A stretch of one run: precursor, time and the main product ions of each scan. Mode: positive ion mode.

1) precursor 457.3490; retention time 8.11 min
mz,intensity
90.9920,6
91.0565,6
135.0010,6
153.1239,5
169.0423,6
170.2126,5
174.2093,5
191.0192,5
200.1977,6
235.0252,5
241.2095,5
340.2209,7
398.3463,5
457.3495,100

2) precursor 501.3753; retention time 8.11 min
mz,intensity
124.9024,10
179.1558,10
190.0423,12
230.2527,10
237.1135,10
300.8913,21
327.2267,13
368.8846,11
370.1495,11
374.9112,10
380.2151,9
410.8419,9
427.3684,10
501.3771,100

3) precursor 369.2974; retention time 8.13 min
mz,intensity
125.0957,14
136.9296,10
137.1344,9
138.1372,11
173.1350,11
189.1116,11
213.0802,9
222.9094,9
267.1359,9
308.0580,9
324.3312,17
327.2294,27
367.2254,9
369.2975,100

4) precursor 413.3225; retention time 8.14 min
mz,intensity
91.9712,10
121.0708,9
123.1224,10
135.1165,10
177.1180,9
185.0439,9
203.0305,9
207.0298,9
239.7819,9
296.3329,9
314.2085,9
339.2497,9
389.1981,12
413.3260,100

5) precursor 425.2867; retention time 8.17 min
mz,intensity
120.0861,7
144.9959,8
149.0406,7
154.1092,9
176.1085,7
195.9853,10
240.9196,12
244.8868,8
281.1729,8
324.3180,13
331.2177,7
342.8369,8
350.2335,7
425.2863,100

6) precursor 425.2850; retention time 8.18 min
mz,intensity
101.0419,13
141.0211,10
158.9625,13
171.0692,10
176.9880,10
240.9168,18
261.1486,10
304.9218,9
315.1883,10
324.3248,12
360.3542,11
371.1820,10
391.4164,9
425.2852,100

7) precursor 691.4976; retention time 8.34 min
mz,intensity
158.9794,13
242.9198,8
330.2443,8
331.2530,8
342.0202,8
357.2747,8
365.0534,9
373.2312,9
390.8561,15
423.0518,12
443.8479,10
475.9755,11
550.7828,9
691.5018,100

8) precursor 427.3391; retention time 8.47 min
mz,intensity
90.9787,5
139.0289,5
149.0673,5
158.9643,5
250.0889,5
298.2868,5
302.1411,8
306.0028,5
324.3199,5
333.2604,5
335.2375,6
423.0598,5
425.2871,6
427.3403,100

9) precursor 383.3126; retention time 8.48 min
mz,intensity
95.0856,9
121.0992,10
123.1202,10
163.1447,9
168.1001,12
231.0919,11
241.1044,9
242.2912,9
303.3058,11
313.2046,19
321.3224,10
340.2647,11
381.4249,10
383.3144,100

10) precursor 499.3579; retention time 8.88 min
mz,intensity
90.9772,17
150.9397,10
156.0974,12
158.9632,19
169.1016,12
184.8851,28
226.9470,16
241.0810,13
294.9348,11
379.1878,10
385.2352,10
480.4354,11
496.5689,10
499.3601,100

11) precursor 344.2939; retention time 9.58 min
mz,intensity
125.0957,8
133.0906,11
135.1234,9
170.1218,8
184.8855,8
224.0446,9
231.1644,8
244.1669,15
250.1612,8
283.2639,11
297.3365,8
314.2418,8
317.0799,9
344.2934,100

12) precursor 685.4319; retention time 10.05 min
mz,intensity
180.8727,11
190.9012,37
192.9054,11
213.0072,15
315.1917,11
350.2482,11
357.1536,11
363.0953,12
435.1491,11
518.8561,13
683.2873,11
683.4308,11
683.5004,11
685.4316,100

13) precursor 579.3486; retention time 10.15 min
mz,intensity
177.0849,14
193.0161,15
206.9838,10
234.9395,11
255.0551,9
269.8621,10
284.8179,17
304.0963,13
327.0400,10
352.9959,11
401.2673,10
512.8336,9
532.4387,10
579.3487,100

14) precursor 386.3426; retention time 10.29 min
mz,intensity
79.0549,11
80.9486,13
121.0992,8
132.0697,13
149.1257,8
167.1478,9
184.8902,17
190.1162,9
190.9229,12
217.9304,8
219.0646,10
341.2040,13
344.2181,10
386.3420,100

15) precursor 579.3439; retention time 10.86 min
mz,intensity
90.9783,10
149.1544,13
262.8633,10
278.1870,14
286.0470,10
308.1164,9
327.2308,14
328.2520,11
343.2195,24
373.2307,12
413.1081,9
414.1593,9
577.2415,11
579.3487,100

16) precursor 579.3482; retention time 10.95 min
mz,intensity
184.9864,23
205.0088,12
209.0447,14
215.9969,12
277.0407,12
327.1720,13
343.0486,15
355.9854,13
369.0204,11
374.0362,18
374.2311,14
380.9227,13
576.3624,12
579.3505,100

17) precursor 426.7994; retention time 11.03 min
mz,intensity
90.9757,93
165.1286,78
171.1241,65
190.0997,74
220.1016,72
243.0560,71
259.1258,73
283.0945,87
288.1800,76
293.2133,67
358.1919,71
362.8611,85
383.3063,66
425.2887,100

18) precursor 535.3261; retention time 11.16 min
mz,intensity
104.9031,14
162.9977,29
178.9031,12
183.0644,12
184.8872,14
230.0446,11
256.9354,14
271.1606,14
288.9772,12
301.2200,19
497.2874,12
532.3751,21
533.3728,16
535.3194,100

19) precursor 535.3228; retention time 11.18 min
mz,intensity
158.9648,12
162.9991,22
200.9822,13
207.0271,14
230.9821,16
252.8855,12
301.2065,14
316.1393,12
344.2185,12
355.2599,22
381.8058,14
491.2459,17
511.9571,16
535.3267,100

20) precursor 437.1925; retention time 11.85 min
mz,intensity
146.9148,11
158.9916,12
162.9974,14
242.0679,12
250.0318,12
255.0630,13
255.1502,11
298.2759,11
303.1241,19
325.2195,11
327.2231,18
330.2544,13
435.3226,15
437.1925,100

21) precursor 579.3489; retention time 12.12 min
mz,intensity
56.9329,12
90.9750,15
109.0683,15
121.0614,12
145.0601,14
166.1359,14
177.0510,12
251.0286,12
259.1374,13
327.2204,18
344.2442,15
373.2267,13
399.1103,15
579.3483,100

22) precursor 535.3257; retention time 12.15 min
mz,intensity
99.9795,10
135.0052,9
183.0558,9
230.9765,8
272.9829,9
278.1829,9
287.1577,13
299.1295,9
301.2137,20
359.1700,10
368.9828,8
447.3339,9
533.3849,13
535.3246,100

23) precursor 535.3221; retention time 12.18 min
mz,intensity
155.0463,11
158.9718,12
163.0017,12
183.0591,11
185.0387,10
234.0661,12
257.2670,12
351.2322,14
361.1331,11
407.1112,12
450.2244,11
463.3101,12
491.2459,11
535.3251,100

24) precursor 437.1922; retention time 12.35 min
mz,intensity
145.0151,10
158.9591,11
198.9969,10
211.0842,10
255.0519,15
303.1533,10
304.1344,11
327.2293,22
353.1751,10
364.1760,10
373.1995,11
403.2967,11
435.3294,10
437.1948,100

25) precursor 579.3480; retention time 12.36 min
mz,intensity
145.8998,11
193.0492,10
193.1541,10
201.0973,10
246.0807,10
254.2335,10
275.0366,10
278.1894,15
327.2255,19
328.2598,12
382.1198,10
396.7720,11
443.1412,15
579.3499,100

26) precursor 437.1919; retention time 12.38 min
mz,intensity
135.0035,19
154.9963,12
158.9723,13
171.0249,11
175.0521,12
189.0073,14
192.9993,12
233.1055,11
255.0591,17
255.1819,11
256.0559,11
334.9748,11
371.2547,11
437.1913,100

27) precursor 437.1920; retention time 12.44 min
mz,intensity
123.1224,15
136.0145,13
162.9542,15
162.9976,24
227.0541,16
229.1588,16
233.0808,17
279.1070,14
303.1160,22
323.1905,13
327.2225,20
373.2322,14
397.3150,15
437.1924,100

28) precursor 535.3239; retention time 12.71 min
mz,intensity
111.0122,11
111.0897,10
126.9747,10
162.9985,18
266.8302,10
301.1498,10
301.2119,14
312.0552,11
329.0058,12
357.1539,10
368.9641,9
410.1751,10
532.3331,10
535.3242,100

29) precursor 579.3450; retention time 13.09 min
mz,intensity
107.9667,10
163.0019,10
177.0115,10
221.0013,10
305.1330,11
327.2201,18
343.2161,10
349.1547,13
373.2320,13
379.1122,10
412.1346,10
417.2232,10
459.1411,9
579.3497,100

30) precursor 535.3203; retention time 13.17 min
mz,intensity
140.0427,16
162.9967,15
191.0320,15
259.0927,15
288.1451,16
301.2179,22
305.0841,15
315.1864,16
371.2232,15
395.1477,15
449.2004,15
465.0508,15
533.3654,16
535.3216,100

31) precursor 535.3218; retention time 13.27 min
mz,intensity
90.9748,11
162.9979,13
181.0492,11
183.0610,12
184.8837,10
220.1805,12
226.0001,12
310.1470,13
318.9648,11
345.2083,10
348.2081,12
401.2122,11
487.1501,11
535.3253,100

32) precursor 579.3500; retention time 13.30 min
mz,intensity
149.0983,10
155.0355,10
163.0013,8
195.1340,9
278.1899,18
315.1402,8
344.2181,9
365.1580,9
371.1848,9
375.1133,10
427.1335,8
441.2278,9
565.3145,8
579.3477,100

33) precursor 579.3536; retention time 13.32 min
mz,intensity
90.9823,18
118.9797,15
148.9895,16
158.9715,19
189.0100,14
255.0599,20
313.1726,14
327.1439,16
327.2285,25
345.0478,16
445.1251,19
518.9421,14
577.3207,18
579.3456,100

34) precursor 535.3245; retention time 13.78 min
mz,intensity
152.0531,10
183.0588,11
206.9925,14
232.9802,12
278.1976,12
301.2083,11
324.1847,11
332.1977,10
339.1601,11
435.2244,11
448.1802,10
533.3454,16
533.4807,10
535.3256,100

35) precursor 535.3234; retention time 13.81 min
mz,intensity
90.9779,13
99.0576,11
124.1192,11
145.1014,11
165.0086,10
183.0642,16
221.0079,15
253.0780,10
255.1029,10
325.2129,9
399.1716,10
401.1321,12
478.8258,11
535.3224,100

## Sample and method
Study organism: Rattus norvegicus
MS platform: maXis
Study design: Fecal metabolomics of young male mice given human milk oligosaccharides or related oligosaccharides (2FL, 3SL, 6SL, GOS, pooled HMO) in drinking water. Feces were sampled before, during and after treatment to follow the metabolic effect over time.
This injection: method: C18 reverse phase, positive ESI LC-MS/MS
Tags: Metabolomics
MassIVE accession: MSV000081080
